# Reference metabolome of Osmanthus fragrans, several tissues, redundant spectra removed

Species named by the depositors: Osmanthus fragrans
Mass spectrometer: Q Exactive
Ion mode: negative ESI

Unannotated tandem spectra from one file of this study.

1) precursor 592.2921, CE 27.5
Small [≤ 5 %]	79.957
Large [> 30 %]	96.960

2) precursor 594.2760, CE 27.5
Large [> 30 %]	61.988

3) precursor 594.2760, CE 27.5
Large [> 30 %]	61.988

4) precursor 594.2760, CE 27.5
Large [> 30 %]	61.988

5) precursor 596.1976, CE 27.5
Small [≤ 5 %]	59.014
Large [> 30 %]	61.988

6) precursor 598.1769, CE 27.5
Medium [5–30 %]	96.960
Large [> 30 %]	61.988

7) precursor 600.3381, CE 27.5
Small [≤ 5 %]	152.996
Large [> 30 %]	61.988

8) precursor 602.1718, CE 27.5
Medium [5–30 %]	96.960
Large [> 30 %]	61.988

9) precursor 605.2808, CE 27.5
Small [≤ 5 %]	72.993; 59.014; 88.004; 515.285
Medium [5–30 %]	89.024; 60.993
Large [> 30 %]	88.988

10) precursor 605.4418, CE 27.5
Small [≤ 5 %]	273.185; 455.352; 155.107; 119.087
Medium [5–30 %]	605.443; 171.103; 295.228; 314.242; 309.207; 291.196
Large [> 30 %]	313.238

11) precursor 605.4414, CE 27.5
Small [≤ 5 %]	263.201; 313.238; 183.103; 141.128; 294.215; 59.014; 455.353
Medium [5–30 %]	293.212; 275.201; 312.226
Large [> 30 %]	311.222; 605.442; 171.103

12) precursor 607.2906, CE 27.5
Small [≤ 5 %]	487.343; 79.957; 118.942
Large [> 30 %]	96.960; 607.293
